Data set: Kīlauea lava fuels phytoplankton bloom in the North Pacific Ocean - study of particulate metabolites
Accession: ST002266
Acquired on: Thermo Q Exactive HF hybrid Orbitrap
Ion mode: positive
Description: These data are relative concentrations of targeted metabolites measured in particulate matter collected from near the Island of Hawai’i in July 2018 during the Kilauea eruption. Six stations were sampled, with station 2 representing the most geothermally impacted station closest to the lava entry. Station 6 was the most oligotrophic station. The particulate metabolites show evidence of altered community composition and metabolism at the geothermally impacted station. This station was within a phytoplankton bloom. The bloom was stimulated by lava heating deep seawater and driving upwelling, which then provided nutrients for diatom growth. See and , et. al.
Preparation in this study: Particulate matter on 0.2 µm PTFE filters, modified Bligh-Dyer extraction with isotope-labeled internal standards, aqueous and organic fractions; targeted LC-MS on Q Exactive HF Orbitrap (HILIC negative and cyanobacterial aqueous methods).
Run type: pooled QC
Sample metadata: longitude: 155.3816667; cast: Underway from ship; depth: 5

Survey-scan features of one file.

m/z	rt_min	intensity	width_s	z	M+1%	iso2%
270.1813	0.90	1.7e5	2	-	-	-
133.5413	0.90	1.6e5	2	-	-	-
185.0487	0.90	1.6e5	1	-	-	-
224.9817	0.90	1.5e5	2	-	-	-
230.1388	0.90	1.5e5	3	-	-	-
259.9912	0.90	1.5e5	2	-	-	-
200.0405	0.90	1.4e5	2	-	-	-
197.0271	0.90	1.4e5	2	-	-	-
246.0108	0.90	1.4e5	2	-	-	-
228.9934	0.90	1.3e5	2	-	-	-
330.9362	0.90	1.2e5	2	-	-	-
254.0425	0.90	1.2e5	2	-	-	-
208.0648	0.90	1.2e5	1	-	-	-
300.0000	0.90	1.2e5	2	-	-	-
185.0339	0.90	1.2e5	2	-	-	-
282.9883	0.90	1.2e5	2	-	-	-
119.0358	0.90	1.1e5	6	-	-	-
213.0774	0.90	8.1e4	33	-	-	-
171.0997	0.90	8.1e4	13	-	-	-
253.1105	0.91	3.0e5	2	-	-	-
287.1112	0.91	2.4e5	1	-	-	-
222.1125	0.91	1.8e5	3	-	-	-
321.9820	0.91	1.6e5	2	-	-	-
248.0381	0.91	1.4e5	2	-	-	-
222.0317	0.91	1.4e5	1	-	-	-
142.5465	0.91	1.4e5	2	-	-	-
223.0563	0.91	1.3e5	2	-	-	-
184.9798	0.91	1.3e5	1	-	-	-
108.0812	0.91	1.2e5	4	-	-	-
239.0337	0.91	1.2e5	5	-	-	-
205.0194	0.91	9.2e4	1	-	-	-
180.5742	0.91	8.7e4	5	-	-	-
160.0227	0.91	6.6e4	9	-	-	-
151.0966	0.91	8.5e5	2	-	-	-
325.0882	0.91	7.7e5	1	-	-	-
190.0126	0.91	6.4e5	2	-	-	-
153.0407	0.91	5.9e5	2	-	-	-
260.1606	0.91	4.0e5	2	-	-	-
196.0207	0.91	3.9e5	2	-	-	-
166.0724	0.91	3.6e5	2	-	-	-
196.1544	0.91	3.4e5	2	-	-	-
135.0302	0.91	3.1e5	2	-	-	-
197.1146	0.91	2.5e5	2	-	-	-
168.1230	0.91	2.4e5	2	-	-	-
260.1130	0.91	2.2e5	2	-	-	-
110.0352	0.91	1.6e5	2	-	-	-
147.5943	0.91	1.4e5	1	-	-	-
175.0357	0.91	1.2e5	2	-	-	-
220.0317	0.91	9.1e4	1	-	-	-
270.9583	0.91	8.5e4	1	-	-	-
120.0238	0.92	4.3e5	4	-	-	-
212.1394	0.92	2.4e5	2	-	-	-
184.0969	0.92	2.3e5	2	-	-	-
113.0349	0.92	1.6e5	2	-	-	-
278.0370	0.92	1.4e5	2	-	-	-
187.0579	0.92	1.4e5	3	-	-	-
110.5220	0.92	1.3e5	7	-	-	-
195.1129	0.92	1.3e5	2	-	-	-
236.0092	0.92	1.2e5	2	-	-	-
212.9995	0.92	8.1e4	1	-	-	-
364.1175	0.92	8.0e4	2	-	-	-
114.4977	0.92	6.9e4	5	-	-	-
250.1108	0.93	5.2e5	2	-	-	-
288.2030	0.93	5.2e5	3	1	13	-
172.1696	0.93	1.2e5	2	-	-	-
241.1547	0.93	1.1e5	2	-	-	-
99.0141	0.93	7.5e4	3	-	-	-
157.0472	0.93	7.3e4	11	-	-	-
128.0708	0.93	5.4e4	2	-	-	-
165.0903	0.93	5.1e4	5	-	-	-
237.9196	0.93	4.7e4	9	-	-	-
208.1003	0.93	3.0e5	2	-	-	-
253.0564	0.93	1.1e5	2	-	-	-
111.0444	0.93	1.1e5	37	-	-	-
244.9582	0.93	9.0e4	10	-	-	-
149.0267	0.93	8.7e4	1	-	-	-
165.0703	0.93	8.5e4	14	-	-	-
246.9553	0.93	7.8e4	8	-	-	-
212.0530	0.93	7.6e4	1	-	-	-
222.5980	0.93	7.3e4	3	-	-	-
186.1489	0.93	6.6e4	1	-	-	-
101.0533	0.93	6.5e4	1	-	-	-
220.0508	0.93	6.5e4	128	-	-	-
140.9036	0.93	6.3e4	7	-	-	-
127.0391	0.93	5.0e4	5	-	-	-
233.0996	0.94	2.7e5	2	-	-	-
110.5219	0.94	1.5e5	3	-	-	-
268.8721	0.94	1.1e5	7	-	-	-
252.1630	0.94	1.1e5	2	-	-	-
167.0897	0.94	9.3e4	2	-	-	-
247.9485	0.94	7.7e4	16	-	-	-
317.1821	0.94	7.1e4	4	-	-	-
190.8482	0.94	5.2e4	9	-	-	-
163.0188	0.94	4.9e4	3	-	-	-
124.0439	0.94	3.2e5	17	-	-	-
198.1489	0.94	1.9e5	3	-	-	-
173.9161	0.94	1.2e5	13	-	-	-
226.8909	0.94	1.1e5	10	-	-	-
313.9105	0.94	8.9e4	8	-	-	-
181.0717	0.94	8.1e4	11	-	-	-
198.9652	0.94	7.9e4	8	-	-	-
222.9197	0.94	7.0e4	15	-	-	-
494.0887	0.94	6.8e4	2	-	-	-
352.8448	0.94	5.7e4	8	-	-	-
209.0479	0.94	4.2e4	4	-	-	-
159.9637	0.94	4.0e4	2	-	-	-
450.1390	0.95	4.3e5	2	1	16	28
438.1599	0.95	2.9e5	2	-	-	-
244.0238	0.95	2.7e5	23	-	-	-
310.1762	0.95	1.3e5	2	-	-	-
361.1607	0.95	9.2e4	2	-	-	-
183.0339	0.95	8.8e4	13	-	-	-
306.8518	0.95	8.7e4	10	-	-	-
278.9010	0.95	8.0e4	7	-	-	-
265.0157	0.95	6.9e4	12	-	-	-
214.9427	0.95	6.3e4	15	-	-	-
496.0864	0.95	5.9e4	2	-	-	-
159.9357	0.95	5.1e4	4	-	-	-
414.1621	0.95	2.2e5	2	-	-	-
238.0936	0.95	2.0e5	2	-	-	-
193.0682	0.95	1.2e5	2	-	-	-
91.0281	0.95	1.1e5	24	-	-	-
332.9551	0.95	1.0e5	12	-	-	-
201.0656	0.95	1.0e5	2	-	-	-
436.1443	0.95	9.9e4	2	-	-	-
385.1292	0.95	9.5e4	1	-	-	-
221.1398	0.95	6.7e4	2	-	-	-
256.9842	0.95	6.5e4	15	-	-	-
309.9392	0.95	6.0e4	16	-	-	-
95.5460	0.95	4.2e4	3	-	-	-
233.1245	0.96	1.5e5	2	-	-	-
223.0967	0.96	1.2e5	37	-	-	-
235.9068	0.96	1.0e5	14	-	-	-
262.9328	0.96	9.4e4	10	-	-	-
244.9016	0.96	8.1e4	9	-	-	-
279.0899	0.96	7.4e4	2	-	-	-
224.8763	0.96	6.8e4	7	-	-	-
280.8379	0.96	6.6e4	11	-	-	-
154.0362	0.96	6.2e4	18	-	-	-
281.9200	0.96	5.6e4	5	-	-	-
284.8498	0.96	5.0e4	4	-	-	-
238.0674	0.96	4.9e4	4	-	-	-
100.0398	0.96	3.4e4	5	-	-	-
247.1290	0.96	4.8e5	3	1	11	-
393.7148	0.96	1.0e5	2	-	-	-
90.9772	0.96	6.6e4	11	-	-	-
170.0924	0.96	6.6e4	2	-	-	-
260.9357	0.97	1.0e5	15	-	-	-
197.1223	0.97	8.4e4	2	-	-	-
237.0904	0.97	6.8e4	2	-	-	-
106.0655	0.97	6.3e4	32	-	-	-
299.1603	0.97	6.2e4	2	-	-	-
228.0802	0.97	6.2e4	2	-	-	-
231.9708	0.97	6.1e4	21	-	-	-
121.0881	0.97	5.2e4	2	-	-	-
150.0268	0.97	4.4e4	2	-	-	-
147.0441	0.97	3.7e5	2	-	-	-
240.1092	0.97	3.1e5	3	-	-	-
301.1396	0.97	1.9e5	2	-	-	-
226.0452	0.97	1.3e5	2	-	-	-
266.0337	0.97	9.8e4	2	-	-	-
153.0409	0.97	8.8e4	3	-	-	-
294.1119	0.97	8.6e4	2	-	-	-
274.0702	0.97	8.1e4	2	-	-	-
175.9132	0.97	7.7e4	13	-	-	-
202.0840	0.97	7.3e4	1	-	-	-
250.0560	0.97	5.8e4	1	-	-	-
148.5225	0.97	5.6e4	5	-	-	-
123.0441	0.98	8.9e5	2	-	-	-
119.0494	0.98	4.5e5	2	-	-	-
91.0548	0.98	3.0e5	3	-	-	-
203.1391	0.98	3.0e5	4	-	-	-
204.0633	0.98	1.7e5	2	-	-	-
331.1864	0.98	1.1e5	2	-	-	-
194.1394	0.98	1.0e5	3	-	-	-
157.0860	0.98	9.9e4	79	-	-	-
99.0141	0.98	8.6e4	6	-	-	-
143.0679	0.98	1.8e5	2	-	-	-
185.1649	0.98	1.6e5	2	-	-	-
378.0968	0.98	1.2e5	3	-	-	-
153.0910	0.98	1.2e5	87	-	-	-
229.1549	0.98	9.8e4	2	-	-	-
336.1654	0.98	8.0e4	2	-	-	-
101.0534	0.98	5.0e4	7	-	-	-
379.1478	0.99	1.8e5	3	-	-	-
358.1633	0.99	6.9e4	2	-	-	-
220.9345	0.99	5.6e4	18	-	-	-
186.1489	0.99	5.3e4	1	-	-	-
126.0055	0.99	4.8e4	5	-	-	-
233.8718	0.99	4.5e4	3	-	-	-
217.1547	1.00	2.5e5	2	-	-	-
329.1709	1.00	1.9e5	3	-	-	-
110.5220	1.00	1.6e5	3	-	-	-
161.5974	1.00	9.8e4	2	-	-	-
195.1210	1.00	8.0e4	6	-	-	-
193.9737	1.00	7.2e4	16	-	-	-
170.9577	1.00	5.9e4	97	-	-	-
216.9397	1.00	5.7e4	9	-	-	-
322.1875	1.00	5.5e4	1	-	-	-
135.1169	1.00	5.1e4	47	-	-	-
347.1926	1.00	4.2e4	2	-	-	-
196.1333	1.00	3.9e4	3	-	-	-
218.1387	1.00	7.1e5	2	1	14	-
200.9623	1.01	5.8e4	10	-	-	-
218.9747	1.01	4.8e5	94	-	-	-
338.1824	1.01	1.6e5	2	-	-	-
261.1446	1.01	1.1e5	4	-	-	-
374.2035	1.01	6.9e4	4	-	-	-
191.9561	1.01	6.5e4	87	-	-	-
215.1392	1.01	6.0e4	4	-	-	-
147.9897	1.01	5.9e4	156	-	-	-
282.0949	1.02	4.4e5	2	-	-	-
177.0547	1.02	1.6e5	184	-	-	-
236.9853	1.02	1.5e5	69	-	-	-
186.1126	1.02	1.3e5	3	-	-	-
294.0739	1.02	1.1e5	2	-	-	-
174.1489	1.02	7.1e4	3	-	-	-
93.0453	1.02	7.0e4	2	-	-	-
297.8976	1.02	6.0e4	34	-	-	-
165.0907	1.02	5.6e4	1	-	-	-
214.0642	1.02	5.0e4	4	-	-	-
100.1125	1.02	5.2e5	3	-	-	-
175.0788	1.02	2.5e5	2	-	-	-
295.0959	1.02	8.5e4	3	-	-	-
159.0111	1.02	4.0e4	3	-	-	-
200.1466	1.02	3.9e4	6	-	-	-
141.0470	1.03	7.4e5	2	-	-	-
160.1081	1.03	2.4e5	2	-	-	-
183.5979	1.03	2.0e5	2	-	-	-
182.5901	1.03	1.7e5	2	-	-	-
110.5220	1.03	1.7e5	1	-	-	-
196.0479	1.03	9.2e4	9	-	-	-
150.0775	1.03	8.8e4	2	-	-	-
227.1026	1.03	8.3e4	2	-	-	-
141.9835	1.03	8.3e4	7	-	-	-
180.5746	1.03	8.1e4	6	-	-	-
366.1887	1.03	8.0e4	2	-	-	-
295.0713	1.03	7.8e4	2	-	-	-
183.9885	1.03	7.2e4	7	-	-	-
133.0761	1.03	6.7e4	22	-	-	-
153.0547	1.03	5.7e4	18	-	-	-
257.9772	1.03	5.1e4	24	-	-	-
173.9593	1.03	4.9e4	8	-	-	-
200.0077	1.03	4.6e4	9	-	-	-
140.5337	1.03	4.5e4	13	-	-	-
171.0076	1.03	4.5e4	4	-	-	-
167.0692	1.03	3.7e4	4	-	-	-
269.0881	1.03	5.6e5	2	1	9	-
291.0700	1.03	4.5e5	2	1	12	-
269.1014	1.03	3.7e5	3	-	-	-
272.0922	1.03	2.3e5	2	-	-	-
290.0860	1.03	2.2e5	2	-	-	-
170.9609	1.03	6.4e4	72	-	-	-
133.9270	1.03	5.7e4	22	-	-	-
169.0859	1.03	5.6e4	110	-	-	-
126.0414	1.03	5.3e4	19	-	-	-
280.9933	1.03	5.3e4	14	-	-	-
352.0567	1.03	4.5e4	1	-	-	-
152.0706	1.03	3.7e4	3	-	-	-
174.9534	1.04	2.9e5	204	-	-	-
187.1442	1.04	1.8e5	5	-	-	-
141.0340	1.04	1.1e5	2	-	-	-
191.0737	1.04	9.3e4	2	-	-	-
135.0805	1.04	4.7e4	41	-	-	-
158.1176	1.04	2.2e5	3	-	-	-
159.9622	1.04	5.5e4	46	-	-	-
95.5460	1.04	4.6e4	3	-	-	-
179.0637	1.04	3.7e4	7	-	-	-
222.1159	1.05	2.3e5	3	-	-	-
243.1704	1.05	4.7e4	2	-	-	-
235.1693	1.05	4.6e4	6	-	-	-
161.0961	1.05	4.4e4	5	-	-	-
252.0457	1.05	4.1e4	1	-	-	-
179.0679	1.05	3.7e4	3	-	-	-
153.0408	1.05	3.8e5	2	-	-	-
94.5464	1.05	2.7e5	6	-	-	-
180.0445	1.05	5.0e4	13	-	-	-
186.1854	1.05	4.4e4	3	-	-	-
240.1806	1.06	3.2e5	2	-	-	-
212.1493	1.06	1.1e5	2	-	-	-
187.0942	1.06	9.1e4	2	-	-	-
323.1214	1.06	6.7e4	2	-	-	-
361.2083	1.06	6.5e4	4	-	-	-
200.9913	1.06	6.2e4	9	-	-	-
166.9164	1.06	4.6e4	3	-	-	-
135.9652	1.06	4.0e4	2	-	-	-
105.0339	1.06	3.8e4	3	-	-	-
182.1038	1.06	7.6e5	2	1	8	-
146.1540	1.06	1.7e5	3	-	-	-
183.9883	1.06	8.0e4	2	-	-	-
110.0353	1.06	8.0e4	2	-	-	-
129.0661	1.06	5.3e4	1	-	-	-
145.9856	1.06	4.3e4	7	-	-	-
138.0429	1.07	3.9e5	2	-	-	-
199.1807	1.07	1.4e5	3	-	-	-
121.0651	1.07	1.1e5	3	-	-	-
234.1159	1.07	7.0e4	3	-	-	-
190.0336	1.07	6.6e4	2	-	-	-
181.0097	1.07	6.5e4	1	-	-	-
175.0017	1.07	6.0e4	2	-	-	-
135.0442	1.07	5.9e4	31	-	-	-
123.0490	1.07	5.3e4	10	-	-	-
167.0703	1.07	5.3e4	3	-	-	-
129.0540	1.07	3.7e4	4	-	-	-
292.9420	1.07	3.6e4	6	-	-	-
157.0836	1.08	4.5e5	5	-	-	-
127.0504	1.08	2.8e5	2	-	-	-
231.0840	1.08	2.5e5	3	-	-	-
184.0466	1.08	1.3e5	2	-	-	-
277.1259	1.08	1.2e5	3	-	-	-
212.0230	1.08	5.7e4	3	-	-	-
114.4977	1.08	5.2e4	13	-	-	-
255.1397	1.08	4.9e4	2	-	-	-
209.1020	1.08	4.7e4	2	-	-	-
189.9591	1.08	1.6e5	185	-	-	-
180.5747	1.08	6.1e4	9	-	-	-
181.1274	1.09	3.9e5	2	-	-	-
110.5220	1.09	2.0e5	4	-	-	-
257.1860	1.09	8.9e4	2	-	-	-
303.1451	1.09	6.2e4	4	-	-	-
279.0899	1.09	4.2e4	1	-	-	-
284.8497	1.09	4.1e4	5	-	-	-
166.0725	1.09	1.6e5	2	-	-	-
306.0811	1.09	1.5e5	2	1	34	-
129.9792	1.09	1.2e5	195	-	-	-
311.0662	1.09	1.1e5	2	-	-	-
225.0871	1.09	9.5e4	2	-	-	-
144.1383	1.09	7.6e4	12	-	-	-
131.5336	1.09	4.7e4	5	-	-	-
152.9472	1.09	3.9e4	31	-	-	-
152.0567	1.10	8.7e5	3	1	5	-
289.0843	1.10	5.4e5	2	1	11	-
157.0420	1.10	4.0e5	2	-	-	-
219.1340	1.10	3.5e5	4	1	13	-
343.1502	1.10	3.2e5	2	1	16	-
246.1450	1.10	1.6e5	4	-	-	-
263.1498	1.10	1.4e5	2	-	-	-
94.5472	1.10	1.4e5	11	-	-	-
217.1547	1.10	1.4e5	4	-	-	-
112.0509	1.10	1.2e5	2	-	-	-
147.0805	1.10	5.8e4	19	-	-	-
294.1814	1.10	2.0e5	3	-	-	-
186.0387	1.10	1.9e5	2	-	-	-
257.6080	1.10	1.3e5	3	-	-	-
99.0140	1.10	8.5e4	2	-	-	-
253.1184	1.10	7.8e4	3	-	-	-
124.5918	1.10	7.3e4	2	-	-	-
183.9882	1.10	6.8e4	3	-	-	-
386.7194	1.11	1.5e5	3	2	34	-
276.1080	1.11	9.9e4	3	-	-	-
138.0550	1.11	6.9e4	15	-	-	-
143.0109	1.11	4.4e4	3	-	-	-
195.1018	1.11	4.3e4	2	-	-	-
153.9934	1.11	3.7e4	4	-	-	-
110.5220	1.11	1.7e5	1	-	-	-
321.1660	1.11	4.0e4	1	-	-	-
127.1249	1.12	3.4e5	2	-	-	-
173.1303	1.12	2.9e5	2	-	-	-
109.0923	1.12	7.4e4	2	-	-	-
126.1186	1.12	4.4e4	2	-	-	-
223.0940	1.12	1.9e5	9	-	-	-
241.1046	1.12	6.0e4	11	-	-	-
103.0547	1.13	4.6e5	2	-	-	-
189.1235	1.13	2.5e5	4	-	-	-
149.0598	1.13	9.4e4	7	-	-	-
234.9471	1.13	9.1e4	49	-	-	-
224.1281	1.13	6.2e4	2	-	-	-
107.0495	1.13	6.2e4	13	-	-	-
360.2130	1.13	5.9e4	2	-	-	-
137.0962	1.14	7.3e4	28	-	-	-
131.0493	1.14	5.7e4	2	-	-	-
135.9652	1.14	3.6e4	4	-	-	-
165.0911	1.14	1.5e5	16	-	-	-
93.0704	1.14	6.9e4	25	-	-	-
201.1471	1.14	4.9e4	1	-	-	-
176.9916	1.14	3.7e4	17	-	-	-
167.0693	1.14	3.7e4	4	-	-	-
170.0270	1.15	9.0e4	188	-	-	-
123.0807	1.15	8.4e4	42	-	-	-
123.0555	1.15	4.8e4	29	-	-	-
274.1761	1.15	3.8e4	3	-	-	-
181.0261	1.15	6.5e4	2	-	-	-
230.0594	1.15	5.6e4	2	-	-	-
220.1181	1.15	5.1e4	2	-	-	-
242.1499	1.15	4.8e4	5	-	-	-
200.9912	1.15	4.6e4	4	-	-	-
261.1639	1.15	4.4e4	4	-	-	-
304.1867	1.15	4.1e4	4	-	-	-
162.0774	1.16	2.6e5	3	-	-	-
183.1016	1.16	1.7e5	12	-	-	-
307.1265	1.16	9.7e4	2	-	-	-
286.1416	1.16	7.0e4	3	-	-	-
151.0754	1.16	4.6e4	109	-	-	-
151.9785	1.16	3.7e4	4	-	-	-
241.9996	1.16	3.6e4	5	-	-	-
156.9661	1.16	1.1e5	174	-	-	-
246.1701	1.16	1.0e5	8	-	-	-
183.9884	1.16	6.1e4	4	-	-	-
129.0545	1.16	3.7e4	68	-	-	-
141.9587	1.17	4.8e5	151	-	-	-
